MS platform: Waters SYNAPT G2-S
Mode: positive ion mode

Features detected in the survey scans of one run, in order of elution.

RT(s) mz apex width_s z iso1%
503 564.0088 4.6e4 21 3 150
503 456.6099 4.1e4 25 - -
503 812.5067 3.9e4 16 2 77
503 681.4089 3.9e4 13 1 41
503 692.9548 3.7e4 25 2 78
503 640.4122 3.3e4 21 - -
503 662.4287 3.1e4 21 - -
503 627.3804 2.5e4 34 3 82
503 834.5173 2.0e4 39 2 89
503 642.0546 2.0e4 35 3 105
503 562.3547 1.9e4 34 - -
503 703.9235 1.7e4 18 - -
503 657.0645 1.4e4 39 3 87
503 810.5215 1.1e4 47 - -
503 671.7398 8.7e3 34 - -
503 274.1749 7.1e3 30 - -
503 669.3999 6.1e3 30 - -
503 686.0819 6.1e3 30 - -
508 629.3937 2.5e5 18 2 63
508 651.4064 1.9e5 18 2 64
508 746.4669 1.1e5 14 2 78
508 768.4797 7.6e4 21 2 75
508 519.9824 6.4e4 26 3 115
508 598.0308 4.4e4 21 3 101
508 790.4931 4.4e4 26 2 88
508 612.7069 3.1e4 21 3 93
508 766.0010 2.4e4 26 - -
508 735.4739 2.3e4 26 - -
508 638.3821 1.7e4 18 1 66
508 584.3573 1.6e4 34 - -
508 788.0139 1.4e4 26 - -
508 660.3957 1.4e4 16 - -
508 776.9750 1.3e4 42 - -
508 779.5010 1.1e4 43 - -
508 676.7448 9.4e3 34 - -
508 727.4417 9.3e3 60 - -
508 763.5005 7.2e3 35 - -
508 303.1954 6.4e3 34 - -
511 568.3365 2.8e5 26 - -
511 585.3679 2.5e5 25 2 60
511 607.3806 2.5e5 18 2 61
511 702.4406 1.9e5 18 2 72
511 724.4537 1.3e5 18 2 73
511 554.0053 6.6e4 13 3 88
511 568.6802 6.1e4 18 3 94
511 699.9623 6.1e4 13 - -
511 490.6320 6.0e4 25 - -
511 583.3560 5.3e4 18 3 83
511 476.2899 4.8e4 25 - -
511 819.5137 4.6e4 13 2 90
511 593.3576 4.1e4 35 - -
511 841.5257 3.6e4 21 2 85
511 691.4491 3.6e4 21 - -
511 632.0528 2.7e4 34 3 94
511 646.7283 2.4e4 18 3 103
511 661.4034 2.1e4 18 3 85
511 567.0272 1.8e4 21 - -
511 145.1220 1.6e4 57 - -
511 733.4480 1.4e4 44 - -
511 645.4127 1.4e4 30 - -
511 785.4820 1.1e4 60 - -
511 189.1482 9.6e3 60 - -
511 281.1832 9.2e3 43 - -
511 829.5088 9.0e3 52 - -
511 654.4117 8.4e3 21 - -
511 777.5168 7.3e3 30 - -
511 595.3619 7.3e3 57 - -
511 230.1491 6.1e3 34 - -
511 719.4743 5.2e3 48 - -
517 658.4145 2.5e5 14 2 69
517 680.4273 1.7e5 18 2 71
517 563.3546 1.7e5 23 - -
517 541.3420 1.6e5 14 1 15
517 775.4876 9.7e4 14 2 78
517 655.9366 7.2e4 14 - -
517 524.6546 6.8e4 14 3 81
517 797.5005 6.3e4 26 2 80
517 539.3297 5.8e4 23 3 82
517 677.9494 5.6e4 26 - -
517 602.7023 4.5e4 14 3 102
517 647.4227 3.8e4 14 - -
517 617.3774 3.5e4 18 3 93
517 773.0083 3.5e4 26 - -
517 795.0219 2.2e4 14 - -
517 689.4171 1.6e4 18 - -
517 799.4961 1.4e4 61 - -
517 784.4779 1.4e4 21 - -
517 681.0851 1.3e4 35 - -
517 259.1699 8.0e3 43 - -
517 660.4218 6.1e3 25 - -
520 614.3883 2.6e5 13 2 63
520 636.4013 2.5e5 21 1 36
520 731.4609 1.6e5 18 2 75
520 519.3254 1.3e5 25 - -
520 753.4738 1.2e5 26 2 74
520 573.3519 6.9e4 21 3 86
520 509.9789 6.6e4 26 - -
520 611.9105 6.1e4 13 - -
520 588.0274 5.2e4 21 3 93
520 728.9826 5.2e4 26 2 81
520 848.5343 3.5e4 13 2 94
520 603.3969 2.9e4 13 - -
520 651.7346 2.7e4 21 3 65
520 623.3778 2.0e4 18 - -
520 645.3910 1.9e4 21 - -
520 666.0754 1.8e4 26 - -
520 664.4211 1.4e4 39 - -
520 666.7426 1.1e4 23 - -
520 203.1635 1.1e4 61 - -
520 237.1573 6.7e3 39 - -
520 310.2036 6.2e3 30 - -
525 687.4350 2.3e5 13 2 73
525 592.3753 2.0e5 25 - -
525 709.4474 1.6e5 16 - -
525 684.9563 8.2e4 13 - -
525 804.5076 7.2e4 21 2 84
525 544.0010 7.2e4 21 - -
525 706.9693 6.1e4 13 - -
525 558.6768 5.5e4 25 - -
525 184.0729 5.4e4 30 - -
525 676.4433 4.2e4 13 - -
525 607.7082 4.1e4 16 - -
525 826.5211 4.1e4 21 1 57
525 622.0492 4.0e4 16 3 157
525 802.0283 2.7e4 25 - -
525 636.7248 2.7e4 25 3 106
525 717.9376 2.6e4 18 2 72
525 581.3800 2.5e4 27 - -
525 696.4233 2.4e4 27 - -
525 620.3963 2.2e4 25 - -
525 605.7202 2.0e4 25 - -
525 813.5087 1.9e4 30 - -
525 159.1377 1.9e4 73 - -
525 685.4224 1.7e4 39 3 90
525 700.0987 1.1e4 30 3 96
525 288.1902 7.1e3 25 - -
525 683.7693 7.0e3 35 - -
525 714.7741 7.0e3 30 3 111
525 821.5420 6.9e3 26 - -
525 266.1775 6.1e3 16 - -
529 665.4217 2.4e5 18 2 70
529 643.4092 2.1e5 16 2 69
529 570.3621 1.6e5 13 - -
529 548.3492 1.4e5 13 - -
529 760.4819 1.2e5 21 2 80
529 782.4945 8.2e4 27 - -
529 529.3258 6.5e4 21 - -
529 592.6986 5.3e4 18 3 100
529 578.0238 5.2e4 13 3 142
529 758.0026 4.1e4 13 - -
529 749.4888 2.6e4 27 - -
529 656.0713 2.5e4 25 3 120
529 674.4124 2.1e4 18 - -
529 591.3777 2.1e4 25 - -
529 670.7470 1.8e4 21 3 114
529 769.4660 1.3e4 43 - -
529 653.4008 1.3e4 30 - -
529 835.5572 5.9e3 25 - -
533 496.3368 4.2e6 16 - -
533 621.3955 1.6e5 16 - -
533 738.4688 1.3e5 16 - -
533 716.4554 1.3e5 18 2 71
533 833.5289 5.3e4 25 1 58
533 713.9772 5.0e4 18 - -
533 735.9902 4.9e4 13 - -
533 705.4634 2.9e4 25 - -
533 626.7211 2.3e4 30 3 102
533 641.3965 2.1e4 30 3 97
533 630.3853 1.6e4 25 - -
533 747.4589 1.6e4 21 - -
533 719.4446 1.1e4 25 - -
533 705.1041 8.2e3 25 - -
538 694.4425 1.7e5 21 2 70
538 789.5031 7.7e4 14 2 77
538 691.9648 5.8e4 14 - -
538 811.5149 4.7e4 18 - -
538 597.3711 4.4e4 25 - -
538 600.3861 4.0e4 18 - -
538 612.0461 3.5e4 21 3 109
538 787.0247 2.8e4 14 - -
538 812.5070 2.8e4 53 - -
538 610.4001 2.8e4 18 - -
538 703.4311 2.5e4 43 - -
538 675.4170 2.1e4 35 - -
538 660.7438 2.0e4 25 3 95
538 676.0816 1.3e4 82 - -
538 690.0949 1.1e4 52 - -
542 650.4165 1.4e5 13 - -
542 577.3704 1.0e5 21 - -
542 767.4891 8.8e4 21 2 77
542 745.4762 8.7e4 18 2 77
542 544.3338 8.4e4 18 - -
542 680.4192 3.6e4 34 2 63
542 658.4038 2.7e4 18 2 73
542 646.0688 2.5e4 21 3 113
542 734.4837 1.9e4 18 - -
542 776.4773 1.7e4 66 - -
542 625.3881 1.3e4 39 - -
542 668.4267 1.0e4 30 - -
542 629.7390 8.3e3 30 - -
547 628.4037 1.2e5 18 - -
547 723.4625 1.1e5 18 - -
547 818.5232 4.0e4 23 - -
547 731.4537 3.1e4 57 1 62
547 616.7184 2.9e4 18 - -
547 631.3920 2.8e4 18 - -
547 712.4676 2.2e4 35 - -
547 666.4089 2.0e4 52 - -
547 841.5391 1.9e4 27 - -
547 678.4366 1.4e4 18 - -
547 680.0894 1.2e4 35 - -
547 694.7655 1.2e4 34 3 93
551 701.4499 9.7e4 18 - -
551 816.5120 9.3e4 13 - -
551 772.4854 9.2e4 16 1 34
551 727.4544 8.3e4 16 1 45
551 606.3905 7.8e4 27 - -
551 774.4950 5.5e4 22 2 70
551 796.5091 4.8e4 18 - -
551 587.3668 2.3e4 16 - -
551 714.4498 1.7e4 14 - -
551 650.7393 1.5e4 18 3 91
551 665.7498 1.3e4 18 - -
551 649.4179 1.3e4 25 - -
556 596.3810 1.7e5 22 - -
556 640.4054 1.1e5 13 - -
556 683.4292 1.0e5 16 1 41
556 679.4365 7.7e4 22 - -
556 657.4239 7.0e4 13 1 36
556 752.4815 5.6e4 30 - -
556 687.4241 2.4e4 48 1 57
556 750.5011 2.4e4 39 - -
556 847.5452 2.4e4 22 - -
556 760.4734 2.2e4 27 - -
556 782.9861 1.6e4 25 - -
556 634.4107 1.0e4 22 - -
556 615.3785 8.8e3 22 - -
556 824.5315 7.8e3 22 - -
560 635.4097 5.1e4 18 - -
560 825.5242 2.8e4 47 - -
560 731.4693 2.5e4 39 - -
560 654.4038 1.5e4 52 - -
560 670.0874 1.4e4 16 3 131
560 665.9094 1.3e4 30 - -
560 643.8980 1.3e4 22 - -
560 834.0188 1.1e4 43 2 136
560 684.7614 1.1e4 39 3 101
560 846.5371 9.9e3 30 - -
563 708.4542 4.9e4 16 - -
563 803.5134 3.1e4 22 1 68
563 133.0857 2.3e4 96 - -
563 715.4398 2.2e4 25 - -
563 789.4846 1.8e4 30 - -
563 699.4383 1.8e4 85 - -
563 655.4111 1.8e4 52 - -
563 147.1013 1.4e4 82 - -
563 177.1118 1.3e4 82 - -
563 718.7836 1.3e4 43 3 86
563 690.9284 1.2e4 52 2 107
563 736.4764 1.2e4 52 - -
563 638.3960 9.3e3 18 - -
568 781.4978 3.4e4 43 - -
568 697.4359 3.1e4 43 - -
568 759.4899 2.9e4 18 - -
568 717.4490 2.7e4 53 2 44
568 742.4640 2.6e4 43 - -
568 689.4272 2.5e4 43 - -
568 783.4808 2.4e4 57 - -
568 749.4690 2.2e4 55 2 60
568 726.4582 2.0e4 30 - -
568 729.4494 2.0e4 66 - -
568 832.5352 2.0e4 30 - -
568 829.5159 1.9e4 52 - -
568 831.5218 1.8e4 73 - -
568 764.4776 1.8e4 64 - -
568 683.4176 1.6e4 48 - -
568 591.3803 1.6e4 22 - -
568 700.4380 1.6e4 87 2 68
568 191.1273 1.5e4 82 - -
568 663.4064 1.2e4 34 - -
568 672.9189 1.2e4 55 - -
568 821.5070 1.1e4 56 - -
568 103.0751 1.0e4 73 - -
572 737.4725 3.5e4 18 - -
572 738.4609 3.4e4 35 - -
572 664.4265 2.8e4 27 - -
572 753.4668 2.7e4 60 2 52
572 747.4668 2.7e4 52 - -
572 784.4973 2.6e4 55 - -
572 760.4823 2.6e4 27 - -
572 756.4691 2.6e4 60 - -
572 730.4559 2.5e4 18 2 65
572 746.4629 2.5e4 52 - -
572 785.4905 2.4e4 60 - -
572 827.5146 2.3e4 47 - -
572 718.4458 2.3e4 52 - -
572 651.3996 2.3e4 22 - -
572 841.5176 2.1e4 44 - -
572 802.5043 2.1e4 52 - -
572 786.4895 2.1e4 60 - -
572 794.4965 2.0e4 57 - -
572 691.4337 2.0e4 64 - -
572 722.4589 2.0e4 47 2 56
572 814.5232 1.8e4 30 - -
572 823.5142 1.7e4 85 - -
572 833.5209 1.6e4 60 - -
572 676.4197 1.6e4 47 - -
572 650.4069 1.6e4 39 - -
572 660.4066 1.6e4 69 - -
572 747.8602 1.5e4 39 - -
572 809.5187 1.4e4 27 - -
572 644.3979 1.4e4 57 - -
572 756.6612 1.4e4 30 - -
572 722.2688 1.4e4 44 - -
572 646.4003 1.4e4 30 - -
572 659.4075 1.4e4 69 - -
572 724.7767 1.1e4 22 - -
572 738.1289 1.1e4 60 - -
572 805.4920 1.1e4 48 - -
572 680.7497 1.1e4 30 - -
572 728.7865 1.1e4 39 - -
572 772.8170 8.6e3 47 - -
577 768.4749 3.0e4 48 1 67
577 739.4570 2.9e4 61 1 76
577 719.4462 2.6e4 34 2 61
577 787.4964 2.6e4 39 - -
577 711.4463 2.6e4 48 - -
577 758.4731 2.5e4 55 - -
577 799.5052 2.5e4 47 - -
577 806.5053 2.5e4 43 1 72
577 810.5182 2.4e4 44 2 52
577 721.4469 2.4e4 39 - -
577 745.4655 2.4e4 39 - -
577 693.4418 2.4e4 39 - -
577 761.4719 2.4e4 52 1 72
577 707.4402 2.3e4 39 - -
577 713.4434 2.3e4 48 - -
577 786.4959 2.2e4 52 - -
577 750.4644 2.2e4 51 1 72
577 818.5124 2.2e4 44 - -
577 682.4277 2.2e4 48 - -
577 847.5354 2.1e4 39 - -
577 702.4401 2.1e4 60 - -
577 714.4431 2.1e4 64 - -
577 692.4274 2.0e4 48 - -
577 736.4528 1.9e4 61 - -
577 795.5114 1.8e4 60 2 55
577 780.4836 1.8e4 26 - -
577 668.4112 1.8e4 57 - -
577 822.5110 1.8e4 30 1 71
577 667.4183 1.8e4 66 - -
577 653.4062 1.6e4 117 - -
577 836.5265 1.5e4 51 - -
577 754.4839 1.5e4 64 - -
577 835.5234 1.4e4 25 2 64
577 716.9430 1.4e4 30 2 117
577 723.7862 1.4e4 22 - -
577 721.2447 1.4e4 39 - -
577 791.4866 1.4e4 52 - -
577 701.9375 1.4e4 30 - -
577 723.9500 1.3e4 48 - -
577 797.0000 1.2e4 43 - -
577 677.4152 1.2e4 30 - -
577 748.7961 1.2e4 44 - -
577 769.9836 1.2e4 39 2 116
577 809.4921 1.2e4 18 - -
577 692.0273 1.2e4 39 - -
577 730.0519 1.2e4 48 - -
577 710.1030 1.2e4 73 - -
577 749.2798 1.1e4 44 - -
577 714.7712 1.1e4 34 - -
577 768.0737 1.1e4 39 - -
577 629.3889 1.1e4 34 - -
577 709.1108 1.1e4 30 - -
577 648.3976 1.0e4 52 - -
577 729.0571 1.0e4 39 - -
577 762.8094 1.0e4 61 - -
577 819.0119 1.0e4 53 - -
577 729.9605 1.0e4 39 - -
577 763.2913 9.8e3 34 - -
577 714.1109 9.4e3 69 - -
577 743.1325 9.0e3 25 - -
577 715.9500 8.9e3 95 - -
577 746.2115 8.6e3 34 - -
581 797.4951 2.8e4 64 - -
581 712.4392 2.8e4 35 2 48
581 733.4535 2.6e4 47 2 52
581 777.4889 2.6e4 48 - -
581 762.4751 2.5e4 73 2 54
581 791.4953 2.5e4 43 1 78
581 698.4331 2.4e4 47 2 46
581 759.4745 2.4e4 44 2 48
581 766.4902 2.3e4 52 2 49
581 704.4428 2.3e4 43 - -
581 788.4967 2.2e4 39 2 86
581 837.5265 2.0e4 26 - -
581 673.4166 1.9e4 69 - -
581 800.4957 1.7e4 60 - -
581 789.9914 1.6e4 52 - -
581 664.4162 1.6e4 44 - -
